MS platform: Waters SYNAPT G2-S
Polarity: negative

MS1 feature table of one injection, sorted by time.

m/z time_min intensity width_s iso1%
146.939 0.37 4.2e2 28 -
192.928 0.37 1.5e2 20 -
533.835 0.51 2.2e2 16 -
145.062 0.70 1.0e3 20 -
159.030 0.77 1.5e3 12 -
308.098 0.77 1.4e3 24 -
352.851 0.77 8.6e2 24 -
166.044 0.77 7.0e2 17 -
142.051 0.85 2.0e3 17 -
119.035 0.85 1.5e3 17 -
115.004 0.85 1.2e3 17 -
204.088 0.85 8.8e2 33 -
321.082 0.85 6.2e2 25 -
134.895 0.91 2.0e3 17 -
196.027 0.91 6.3e2 20 -
363.880 0.99 2.2e3 17 -
341.899 0.99 1.7e3 15 -
468.875 0.99 1.5e3 20 -
354.933 0.99 1.3e3 20 -
228.940 0.99 1.2e3 17 -
246.991 0.99 6.4e2 32 -
152.895 0.99 6.0e2 17 -
561.955 1.05 1.9e3 17 -
463.987 1.05 1.5e3 25 -
478.982 1.05 1.5e3 17 -
151.026 1.05 1.5e3 20 -
213.001 1.05 1.2e3 29 -
292.958 1.05 8.6e2 25 -
334.950 1.05 8.0e2 17 -
169.014 1.05 6.8e2 20 -
200.056 1.05 4.0e2 28 -
133.051 1.10 2.2e3 29 -
160.061 1.10 1.3e3 17 -
248.969 1.10 1.1e3 20 -
195.033 1.10 9.6e2 24 -
280.988 1.10 6.8e2 17 -
370.906 1.10 6.5e2 25 -
178.053 1.10 5.8e2 15 -
403.019 1.10 4.4e2 20 -
171.067 1.10 3.9e2 24 -
446.030 1.10 3.4e2 25 -
458.982 1.18 1.1e3 15 -
358.017 1.18 7.2e2 17 -
463.102 1.18 6.5e2 32 -
338.947 1.18 4.3e2 17 -
157.014 1.24 1.7e3 20 -
236.968 1.24 1.4e3 17 -
301.055 1.24 1.2e3 20 -
174.077 1.24 7.0e2 16 -
284.088 1.24 6.8e2 25 -
274.002 1.24 5.2e2 20 -
180.912 1.24 4.7e2 40 -
462.070 1.24 3.5e2 20 -
212.020 1.24 3.5e2 17 -
441.098 1.24 2.6e2 16 -
245.114 1.32 2.2e3 33 19
267.096 1.32 2.0e3 20 -
290.087 1.32 1.8e3 21 -
329.087 1.32 1.7e3 28 -
257.078 1.32 1.7e3 16 -
154.062 1.32 1.0e3 20 -
127.051 1.32 9.2e2 17 -
139.006 1.32 8.4e2 20 -
387.046 1.32 6.5e2 20 -
190.012 1.32 6.0e2 20 -
289.055 1.38 2.0e3 25 -
186.929 1.38 9.3e2 15 -
216.033 1.38 8.8e2 23 -
172.061 1.38 6.2e2 23 -
124.040 1.38 5.3e2 16 -
168.077 1.38 4.0e2 28 -
263.103 1.38 2.3e2 28 -
392.058 1.46 1.9e3 15 -
346.053 1.46 1.2e3 12 -
283.068 1.46 9.8e2 15 -
250.037 1.46 8.4e2 20 -
129.056 1.46 6.2e2 23 -
176.028 1.46 4.1e2 20 -
135.031 1.52 1.9e3 16 -
103.040 1.52 1.7e3 16 -
210.039 1.52 8.1e2 20 -
200.010 1.52 5.3e2 28 -
112.986 1.52 3.5e2 28 -
341.048 1.57 1.7e3 12 -
249.062 1.57 1.3e3 37 -
171.027 1.57 7.9e2 28 -
259.130 1.57 7.0e2 23 -
439.014 1.57 5.6e2 28 -
116.928 1.57 4.5e2 33 -
174.956 1.57 4.4e2 28 -
213.088 1.65 2.2e3 17 -
164.071 1.65 2.0e3 20 -
271.093 1.65 1.5e3 17 -
317.050 1.65 1.4e3 15 -
451.105 1.65 1.2e3 15 -
290.033 1.65 1.2e3 25 -
339.031 1.65 9.4e2 15 -
246.043 1.71 1.7e3 17 -
364.161 1.71 8.7e2 24 -
241.976 1.85 2.0e3 13 -
246.007 1.85 1.9e3 17 -
354.083 1.85 1.8e3 29 -
173.081 1.85 1.7e3 37 -
202.072 1.85 1.6e3 17 -
377.108 1.85 8.3e2 13 -
147.032 1.93 1.9e3 16 -
387.092 1.93 1.9e3 29 -
333.081 1.93 1.4e3 12 -
264.090 1.93 1.4e3 16 -
275.113 1.99 1.8e3 12 -
342.128 1.99 1.7e3 63 -
415.086 1.99 1.5e3 12 -
366.082 1.99 1.5e3 21 -
314.134 1.99 7.2e2 29 -
417.138 2.05 1.5e3 54 -
169.050 2.05 8.6e2 25 -
341.145 2.13 1.8e3 16 -
431.155 2.13 1.5e3 25 -
129.056 2.13 1.5e3 33 -
423.149 2.13 1.1e3 37 -
381.140 2.19 1.5e3 45 -
257.102 2.19 1.2e3 29 -
389.144 2.19 8.3e2 36 -
261.133 2.27 2.0e3 24 -
391.160 2.27 1.3e3 34 -
444.192 2.27 1.1e3 37 -
381.082 2.27 6.6e2 29 -
320.116 2.33 1.8e3 49 -
302.070 2.33 1.2e3 29 -
351.146 2.42 1.4e3 21 -
262.074 2.42 1.2e3 20 -
407.155 2.42 1.1e3 41 -
161.061 2.48 1.3e3 16 -
461.200 2.48 1.1e3 82 -
345.117 2.48 1.1e3 34 -
459.185 2.48 9.8e2 66 -
427.120 2.62 2.0e3 12 -
431.225 2.62 1.8e3 20 -
430.214 2.62 1.6e3 32 -
245.139 2.62 1.0e3 17 -
159.045 2.62 8.7e2 24 -
429.175 2.67 1.8e3 24 -
103.004 2.67 1.7e3 32 -
463.216 2.67 1.5e3 51 -
473.200 2.67 6.0e2 17 -
290.104 2.76 2.1e3 53 -
266.104 2.89 7.2e2 29 -
569.128 2.95 1.3e3 20 -
381.027 3.01 1.9e3 15 -
304.119 3.01 1.4e3 37 -
547.144 3.01 1.2e3 33 -
325.092 3.01 1.1e3 25 -
457.168 3.01 9.3e2 69 -
419.132 3.01 7.7e2 40 -
469.129 3.09 1.3e3 22 -
427.160 3.09 1.0e3 36 -
257.139 3.09 1.0e3 29 -
331.139 3.15 2.2e3 25 -
301.165 3.15 2.1e3 17 -
425.142 3.15 2.1e3 42 -
111.009 3.15 2.0e3 22 -
315.181 3.15 1.4e3 25 -
263.090 3.15 5.6e2 24 -
223.097 3.15 5.5e2 53 -
333.137 3.23 2.1e3 17 -
149.061 3.23 1.7e3 25 -
346.132 3.23 1.7e3 25 -
480.185 3.23 1.6e3 29 -
497.199 3.23 1.6e3 53 -
469.167 3.23 1.4e3 25 -
371.131 3.23 1.4e3 25 -
546.155 3.23 5.9e2 37 -
295.956 3.23 5.0e2 33 -
329.124 3.29 2.2e3 24 -
201.113 3.29 2.1e3 20 -
185.118 3.29 1.7e3 37 -
203.128 3.29 9.7e2 25 -
333.191 3.29 8.5e2 40 -
246.038 3.29 5.5e2 33 -
379.196 3.29 4.8e2 29 -
232.060 3.29 4.7e2 17 -
267.085 3.29 4.3e2 24 -
507.149 3.37 1.9e3 37 -
370.077 3.37 1.3e3 24 -
269.102 3.37 1.0e3 20 -
509.163 3.37 9.5e2 37 -
334.130 3.37 8.9e2 33 -
215.129 3.37 8.8e2 40 -
433.169 3.37 8.1e2 53 -
283.154 3.37 7.2e2 45 -
305.102 3.37 6.9e2 28 -
432.231 3.37 5.2e2 37 -
451.122 3.43 2.0e3 17 -
313.166 3.43 1.5e3 32 -
413.182 3.43 1.3e3 25 -
354.065 3.43 1.0e3 32 -
251.090 3.43 9.1e2 15 -
306.991 3.43 9.1e2 33 -
498.200 3.43 6.3e2 25 -
162.023 3.49 1.6e3 24 -
318.137 3.49 1.1e3 35 -
497.239 3.49 1.0e3 20 -
151.077 3.49 8.7e2 20 -
291.108 3.49 7.3e2 28 -
493.228 3.49 5.8e2 28 -
194.039 3.49 5.4e2 44 -
423.166 3.49 4.5e2 15 -
373.185 3.49 4.2e2 28 -
295.117 3.49 3.9e2 65 -
287.051 3.57 1.4e3 20 -
404.172 3.57 7.1e2 45 -
228.010 3.57 5.7e2 17 -
359.171 3.57 4.7e2 37 -
251.129 3.63 1.9e3 24 -
313.127 3.63 1.7e3 21 -
455.188 3.63 1.5e3 28 -
217.048 3.63 1.0e3 17 -
137.097 3.63 9.2e2 45 -
285.171 3.63 8.7e2 37 -
307.115 3.63 5.4e2 37 -
423.126 3.71 1.2e3 17 -
493.203 3.71 1.0e3 13 -
383.096 3.71 5.2e2 37 -
267.160 3.71 5.2e2 37 -
236.522 3.71 3.9e2 28 -
407.190 3.76 2.2e3 37 -
386.091 3.76 1.8e3 20 -
414.119 3.76 1.8e3 17 -
571.138 3.76 1.6e3 28 -
355.102 3.76 1.2e3 24 -
515.210 3.76 1.0e3 57 27
337.038 3.76 9.3e2 28 -
464.156 3.76 9.3e2 28 -
411.163 3.76 8.0e2 37 -
411.125 3.76 7.9e2 37 -
288.124 3.76 7.4e2 37 -
549.119 3.85 2.0e3 20 -
222.974 3.85 1.9e3 12 -
392.180 3.85 1.1e3 25 -
306.137 3.85 9.9e2 20 -
305.100 3.85 7.7e2 20 -
513.194 3.85 6.9e2 57 -
393.211 3.85 6.7e2 24 -
297.170 3.85 5.4e2 40 -
229.144 3.90 2.2e3 20 -
311.149 3.90 1.8e3 32 -
467.151 3.90 1.2e3 25 -
483.184 3.90 7.1e2 35 -
457.205 3.90 6.3e2 28 -
332.115 3.90 6.3e2 25 -
333.133 3.90 5.1e2 45 -
157.014 3.90 3.1e2 15 -
389.217 3.96 2.2e3 17 -
495.109 3.96 2.2e3 20 25
281.102 3.96 9.5e2 15 -
529.120 3.96 8.5e2 15 -
103.004 3.96 4.0e2 49 -
316.121 4.04 1.6e3 28 -
479.227 4.04 1.3e3 17 -
251.091 4.04 7.5e2 37 -
562.191 4.10 2.1e3 17 -
309.132 4.10 1.3e3 28 -
370.095 4.10 8.8e2 25 -
331.176 4.10 8.6e2 25 -
494.165 4.10 8.5e2 20 -
348.145 4.10 6.7e2 32 -
453.138 4.18 1.5e3 21 -
387.128 4.18 6.6e2 20 -
259.155 4.18 3.4e2 28 -
539.247 4.24 1.7e3 33 37
471.222 4.24 1.7e3 20 -
386.146 4.24 1.4e3 32 -
315.143 4.24 1.4e3 20 -
469.168 4.24 1.4e3 25 -
546.256 4.24 1.0e3 17 -
491.151 4.24 8.3e2 28 -
269.139 4.24 6.2e2 25 -
444.194 4.24 4.7e2 62 -
421.110 4.32 1.2e3 28 -
283.153 4.32 3.6e2 32 -
387.183 4.38 1.6e3 15 -
445.169 4.38 1.6e3 24 -
473.185 4.38 1.4e3 17 -
549.158 4.38 8.9e2 40 -
384.110 4.38 7.8e2 37 -
407.135 4.38 6.6e2 42 -
146.961 4.38 6.0e2 102 -
733.243 4.38 4.8e2 45 -
499.176 4.38 4.5e2 57 -
259.119 4.38 4.2e2 15 -
561.195 4.38 4.0e2 37 -
427.120 4.43 2.1e3 28 -
334.132 4.43 1.6e3 28 -
441.137 4.43 1.4e3 49 -
415.195 4.43 4.8e2 24 -
399.106 4.51 2.0e3 12 -
489.136 4.51 1.9e3 25 -
493.134 4.51 1.2e3 20 -
356.115 4.51 7.9e2 44 -
253.144 4.51 5.7e2 70 -
753.291 4.57 5.1e2 37 -
162.023 4.57 3.1e2 53 -
415.152 4.65 1.5e3 12 -
277.165 4.65 1.4e3 25 -
423.165 4.65 1.1e3 12 -
209.118 4.65 8.1e2 25 -
458.086 4.65 7.8e2 13 -
391.142 4.65 6.2e2 50 -
285.169 4.71 1.6e3 15 -
616.277 4.71 1.4e3 21 -
451.119 4.71 7.3e2 24 -
463.216 4.71 4.1e2 28 -
397.149 4.79 1.9e3 28 -
273.170 4.79 1.6e3 24 -
201.113 4.79 1.0e3 28 -
107.050 4.79 2.7e2 28 -
494.052 4.85 2.0e3 33 -
285.133 4.85 2.0e3 17 -
475.198 4.85 1.8e3 32 -
367.136 4.85 1.2e3 24 -
455.093 4.85 1.1e3 20 -
475.113 4.85 1.1e3 37 -
485.069 4.85 1.0e3 25 -
580.043 4.85 8.2e2 32 -
512.056 4.85 3.9e2 32 -
611.085 4.85 3.7e2 24 -
223.097 4.91 1.9e3 20 -
293.102 4.91 1.3e3 24 -
617.103 4.91 1.0e3 32 -
497.093 4.91 5.2e2 40 -
283.154 4.91 4.5e2 28 -
387.201 4.99 2.2e3 17 -
137.097 4.99 1.5e3 20 -
181.087 4.99 1.5e3 28 -
101.941 4.99 9.2e2 125 -
409.186 4.99 6.2e2 52 -
272.096 4.99 5.6e2 25 -
232.059 4.99 4.1e2 20 -
535.212 5.05 1.7e3 17 -
263.004 5.05 1.4e3 24 -
130.966 5.05 1.3e3 48 -
497.157 5.05 1.2e3 37 -
349.149 5.05 4.9e2 40 -
219.063 5.13 1.5e3 36 -
447.184 5.13 1.5e3 17 -
446.173 5.13 8.7e2 20 -
347.205 5.13 7.2e2 25 -
253.104 5.13 5.7e2 24 -
521.162 5.13 5.6e2 21 -
403.196 5.13 4.3e2 28 -
415.156 5.13 3.8e2 23 -
181.123 5.13 2.6e2 32 -
194.905 5.13 2.5e2 37 -
417.173 5.13 2.5e2 48 -
576.018 5.18 1.3e3 25 -
321.181 5.18 9.1e2 33 -
480.111 5.18 7.8e2 25 -
445.170 5.18 7.3e2 20 -
295.115 5.18 5.1e2 40 -
347.167 5.26 1.5e3 23 -
471.222 5.26 9.7e2 20 -
557.209 5.26 9.4e2 28 -
259.181 5.26 8.2e2 37 -
243.879 5.26 6.3e2 85 -
325.152 5.26 4.7e2 68 -
359.169 5.26 3.2e2 57 -
102.957 5.26 3.2e2 20 -
271.873 5.26 2.2e2 32 -
581.255 5.32 2.0e3 15 -
383.150 5.32 1.3e3 12 -
429.190 5.32 8.9e2 28 -
195.912 5.32 7.9e2 65 -
378.917 5.32 3.0e2 41 -
239.902 5.38 1.5e3 48 -
471.147 5.38 7.8e2 28 -
151.923 5.38 7.4e2 93 -
289.884 5.38 6.8e2 102 -
242.942 5.38 6.7e2 57 -
316.946 5.38 5.8e2 53 -
254.916 5.38 4.7e2 36 -
248.960 5.46 1.6e3 50 -
341.156 5.46 1.5e3 23 -
235.925 5.46 1.2e3 53 -
180.972 5.46 9.9e2 32 -
281.149 5.46 8.3e2 17 -
493.225 5.46 7.0e2 12 -
449.102 5.46 4.2e2 28 -
186.928 5.46 3.8e2 36 -
145.931 5.52 2.0e3 125 -
246.072 5.52 5.9e2 20 -
376.167 5.52 4.5e2 20 -
526.101 5.52 3.5e2 25 -
383.133 5.60 2.0e3 24 -
495.220 5.60 1.7e3 17 -
134.061 5.60 8.2e2 32 -
103.003 5.66 2.1e3 20 -
387.193 5.66 1.1e3 17 -
437.144 5.74 2.1e3 20 -
399.162 5.74 1.5e3 32 -
451.121 5.74 8.1e2 24 -
